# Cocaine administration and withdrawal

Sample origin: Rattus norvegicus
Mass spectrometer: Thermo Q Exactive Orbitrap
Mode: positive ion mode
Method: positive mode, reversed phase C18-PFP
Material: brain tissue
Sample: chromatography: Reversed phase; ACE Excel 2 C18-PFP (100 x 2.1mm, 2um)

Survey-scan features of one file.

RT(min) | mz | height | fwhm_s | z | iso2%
0.54 | 464.0 | 2.7e4 | 4 | - | -
0.54 | 367.0 | 2.7e4 | 3 | - | -
0.54 | 256.0 | 2.6e4 | 3 | - | -
0.55 | 234.0 | 1.0e5 | 3 | - | -
0.55 | 400.7 | 8.6e4 | 4 | - | -
0.55 | 401.6 | 8.0e4 | 4 | - | -
0.55 | 515.8 | 6.9e4 | 3 | - | -
0.55 | 415.4 | 5.9e4 | 4 | - | -
0.55 | 248.9 | 5.6e4 | 4 | - | -
0.55 | 400.1 | 5.4e4 | 4 | - | -
0.55 | 416.5 | 5.1e4 | 3 | - | -
0.55 | 286.8 | 4.6e4 | 4 | - | -
0.55 | 468.4 | 3.5e4 | 3 | - | -
0.55 | 542.0 | 3.2e4 | 5 | - | -
0.55 | 423.3 | 3.2e4 | 4 | - | -
0.55 | 637.6 | 3.2e4 | 3 | - | -
0.55 | 552.3 | 3.1e4 | 5 | - | -
0.55 | 558.0 | 3.1e4 | 8 | - | -
0.55 | 383.2 | 3.0e4 | 4 | - | -
0.55 | 414.1 | 3.0e4 | 4 | - | -
0.55 | 201.1 | 3.0e4 | 9 | - | -
0.55 | 334.8 | 2.9e4 | 4 | - | -
0.55 | 599.3 | 2.9e4 | 3 | - | -
0.55 | 480.1 | 2.7e4 | 2 | - | -
0.55 | 487.1 | 2.6e4 | 4 | - | -
0.56 | 194.8 | 8.9e4 | 4 | - | -
0.56 | 251.1 | 6.6e4 | 5 | - | -
0.56 | 306.6 | 6.0e4 | 3 | - | -
0.56 | 161.1 | 5.1e4 | 5 | - | -
0.56 | 424.5 | 4.8e4 | 3 | - | -
0.56 | 514.8 | 4.7e4 | 3 | - | -
0.56 | 543.8 | 4.7e4 | 2 | - | -
0.56 | 332.5 | 4.5e4 | 3 | - | -
0.56 | 471.9 | 4.3e4 | 4 | - | -
0.56 | 545.2 | 4.0e4 | 5 | - | -
0.56 | 497.3 | 3.6e4 | 4 | - | -
0.56 | 671.2 | 3.5e4 | 2 | - | -
0.56 | 381.0 | 3.3e4 | 3 | - | -
0.56 | 569.8 | 3.3e4 | 5 | - | -
0.56 | 702.5 | 3.3e4 | 4 | - | -
0.56 | 231.2 | 3.1e4 | 3 | - | -
0.56 | 86.4 | 3.0e4 | 4 | - | -
0.56 | 618.4 | 2.9e4 | 2 | - | -
0.56 | 348.3 | 2.8e4 | 4 | - | -
0.56 | 641.9 | 2.8e4 | 6 | - | -
0.56 | 700.4 | 2.7e4 | 4 | - | -
0.56 | 529.9 | 2.7e4 | 7 | - | -
0.56 | 112.2 | 2.6e4 | 5 | - | -
0.56 | 304.6 | 1.2e5 | 3 | - | -
0.56 | 402.5 | 7.3e4 | 3 | - | -
0.56 | 513.8 | 6.2e4 | 4 | - | -
0.56 | 473.0 | 5.9e4 | 4 | 1 | 28
0.56 | 436.9 | 5.0e4 | 3 | - | -
0.56 | 502.8 | 4.5e4 | 3 | - | -
0.56 | 624.0 | 3.8e4 | 5 | - | -
0.56 | 420.7 | 3.6e4 | 2 | - | -
0.56 | 601.1 | 3.6e4 | 6 | - | -
0.56 | 587.3 | 3.4e4 | 4 | - | -
0.56 | 459.6 | 3.3e4 | 4 | - | -
0.56 | 552.9 | 3.0e4 | 2 | - | -
0.57 | 265.2 | 6.9e4 | 3 | 1 | -
0.57 | 301.0 | 5.1e4 | 2 | - | -
0.57 | 282.9 | 3.1e4 | 4 | - | -
0.57 | 507.4 | 2.7e4 | 5 | - | -
0.58 | 215.2 | 8.9e4 | 2 | - | -
0.58 | 302.0 | 3.0e4 | 6 | - | -
0.59 | 556.9 | 5.8e4 | 2 | - | -
0.59 | 237.0 | 4.7e4 | 5 | - | -
0.59 | 608.8 | 3.7e4 | 2 | - | -
0.59 | 636.0 | 3.5e4 | 4 | - | -
0.59 | 388.8 | 3.5e4 | 3 | - | -
0.59 | 793.0 | 3.3e4 | 4 | - | -
0.59 | 839.0 | 2.9e4 | 4 | - | -
0.59 | 572.8 | 4.3e4 | 4 | 1 | -
0.59 | 694.4 | 3.6e4 | 4 | - | -
0.59 | 575.0 | 3.3e4 | 4 | - | -
0.59 | 738.0 | 3.2e4 | 2 | - | -
0.59 | 863.3 | 2.9e4 | 4 | - | -
0.60 | 243.0 | 1.0e5 | 3 | - | -
0.60 | 159.1 | 6.5e4 | 3 | - | -
0.60 | 293.1 | 4.7e4 | 6 | - | -
0.60 | 766.7 | 4.4e4 | 3 | - | -
0.60 | 811.3 | 3.9e4 | 3 | - | -
0.60 | 657.6 | 3.8e4 | 2 | - | -
0.60 | 823.5 | 3.4e4 | 2 | - | -
0.60 | 907.8 | 3.2e4 | 3 | - | -
0.60 | 570.7 | 2.9e4 | 2 | - | -
0.60 | 862.8 | 2.8e4 | 5 | - | -
0.60 | 584.0 | 2.8e4 | 7 | - | -
0.60 | 719.8 | 2.8e4 | 5 | - | -
0.60 | 594.7 | 1.1e5 | 3 | - | -
0.60 | 375.0 | 6.8e4 | 2 | - | -
0.60 | 782.4 | 6.2e4 | 3 | - | -
0.60 | 648.9 | 5.7e4 | 2 | - | -
0.60 | 596.8 | 4.9e4 | 3 | - | -
0.60 | 732.8 | 4.8e4 | 6 | - | -
0.60 | 645.9 | 3.9e4 | 3 | - | -
0.60 | 344.9 | 3.8e4 | 2 | - | -
0.60 | 905.4 | 3.7e4 | 3 | - | -
0.60 | 678.1 | 3.7e4 | 4 | - | -
0.60 | 458.8 | 3.7e4 | 3 | - | -
0.60 | 735.8 | 3.6e4 | 2 | - | -
0.60 | 927.3 | 3.4e4 | 4 | - | -
0.60 | 360.8 | 3.2e4 | 3 | - | -
0.60 | 711.6 | 3.0e4 | 6 | - | -
0.60 | 872.0 | 2.9e4 | 6 | - | -
0.60 | 972.5 | 2.8e4 | 2 | - | -
0.61 | 578.7 | 1.2e5 | 3 | 1 | -
0.61 | 562.6 | 1.2e5 | 3 | 1 | -
0.61 | 662.7 | 1.2e5 | 3 | 1 | -
0.61 | 426.8 | 1.1e5 | 2 | - | -
0.61 | 410.7 | 1.1e5 | 2 | - | -
0.61 | 478.8 | 1.0e5 | 3 | - | -
0.61 | 442.8 | 9.5e4 | 2 | - | -
0.61 | 171.0 | 9.3e4 | 4 | - | -
0.61 | 646.6 | 9.3e4 | 3 | 1 | -
0.61 | 85.1 | 9.1e4 | 4 | - | -
0.61 | 630.7 | 8.6e4 | 2 | 1 | -
0.61 | 546.8 | 7.9e4 | 2 | 1 | -
0.61 | 394.8 | 7.3e4 | 2 | - | -
0.61 | 678.6 | 6.9e4 | 3 | 1 | -
0.61 | 603.9 | 6.0e4 | 3 | 1 | -
0.61 | 109.1 | 5.8e4 | 3 | - | -
0.61 | 714.5 | 5.8e4 | 3 | 1 | -
0.61 | 930.2 | 5.5e4 | 1 | - | -
0.61 | 462.9 | 5.4e4 | 3 | - | -
0.61 | 698.6 | 5.4e4 | 3 | - | -
0.61 | 587.8 | 5.3e4 | 3 | - | -
0.61 | 580.7 | 5.3e4 | 3 | - | -
0.61 | 935.2 | 5.2e4 | 4 | - | -
0.61 | 310.9 | 5.0e4 | 3 | - | -
0.61 | 512.7 | 4.9e4 | 2 | - | -
0.61 | 536.0 | 4.9e4 | 5 | 1 | -
0.61 | 284.0 | 4.2e4 | 3 | - | -
0.61 | 483.9 | 4.0e4 | 2 | - | -
0.61 | 912.1 | 4.0e4 | 3 | - | -
0.61 | 612.7 | 3.9e4 | 3 | - | -
0.61 | 564.7 | 3.9e4 | 3 | - | -
0.61 | 200.2 | 3.8e4 | 4 | - | -
0.61 | 428.8 | 3.6e4 | 7 | - | -
0.61 | 868.3 | 3.4e4 | 2 | - | -
0.61 | 969.8 | 3.4e4 | 3 | - | -
0.61 | 526.1 | 3.3e4 | 3 | - | -
0.61 | 629.0 | 3.3e4 | 3 | - | -
0.61 | 261.0 | 3.2e4 | 2 | - | -
0.61 | 435.9 | 3.2e4 | 6 | - | -
0.61 | 776.7 | 3.1e4 | 4 | - | -
0.61 | 978.0 | 3.1e4 | 5 | - | -
0.61 | 691.9 | 3.1e4 | 5 | - | -
0.61 | 761.7 | 3.0e4 | 3 | - | -
0.61 | 840.1 | 2.8e4 | 8 | - | -
0.61 | 780.5 | 2.7e4 | 5 | - | -
0.61 | 968.4 | 2.7e4 | 3 | 1 | -
0.62 | 232.1 | 9.3e4 | 2 | - | -
0.62 | 526.8 | 7.6e4 | 2 | 1 | -
0.62 | 519.8 | 7.0e4 | 3 | - | -
0.62 | 535.6 | 6.4e4 | 3 | 1 | -
0.62 | 798.6 | 6.3e4 | 2 | - | -
0.62 | 748.6 | 6.0e4 | 3 | 1 | -
0.62 | 614.7 | 5.7e4 | 3 | - | -
0.62 | 687.6 | 5.5e4 | 4 | - | -
0.62 | 771.3 | 5.5e4 | 4 | 1 | -
0.62 | 984.5 | 5.4e4 | 4 | - | -
0.62 | 528.8 | 5.2e4 | 4 | - | -
0.62 | 451.9 | 5.1e4 | 2 | - | -
0.62 | 665.9 | 5.0e4 | 3 | - | -
0.62 | 368.0 | 5.0e4 | 2 | - | -
0.62 | 671.8 | 4.9e4 | 3 | 1 | -
0.62 | 904.1 | 4.8e4 | 4 | - | -
0.62 | 598.8 | 4.8e4 | 4 | - | -
0.62 | 814.4 | 4.7e4 | 3 | - | -
0.62 | 571.8 | 4.6e4 | 4 | - | -
0.62 | 864.8 | 4.6e4 | 3 | - | -
0.62 | 816.0 | 4.5e4 | 3 | 1 | -
0.62 | 700.8 | 4.5e4 | 4 | - | -
0.62 | 843.1 | 4.3e4 | 4 | - | -
0.62 | 467.8 | 4.3e4 | 3 | - | -
0.62 | 504.0 | 4.2e4 | 4 | - | -
0.62 | 620.9 | 4.2e4 | 5 | - | -
0.62 | 942.7 | 4.2e4 | 4 | - | -
0.62 | 986.5 | 4.1e4 | 3 | - | -
0.62 | 613.4 | 4.0e4 | 3 | - | -
0.62 | 913.1 | 4.0e4 | 3 | - | -
0.62 | 460.8 | 3.8e4 | 3 | - | -
0.62 | 740.6 | 3.8e4 | 4 | - | -
0.62 | 480.7 | 3.7e4 | 3 | - | -
0.62 | 851.0 | 3.7e4 | 1 | - | -
0.62 | 846.2 | 3.7e4 | 4 | - | -
0.62 | 965.6 | 3.7e4 | 6 | - | -
0.62 | 801.8 | 3.5e4 | 4 | - | -
0.62 | 651.8 | 3.5e4 | 6 | - | -
0.62 | 830.7 | 3.5e4 | 3 | - | -
0.62 | 938.8 | 3.5e4 | 4 | - | -
0.62 | 939.8 | 3.4e4 | 5 | 1 | -
0.62 | 821.1 | 3.4e4 | 3 | - | -
0.62 | 840.6 | 3.4e4 | 2 | - | -
0.62 | 786.4 | 3.3e4 | 5 | - | -
0.62 | 959.5 | 3.2e4 | 4 | - | -
0.62 | 315.9 | 3.2e4 | 5 | - | -
0.62 | 933.5 | 3.2e4 | 3 | - | -
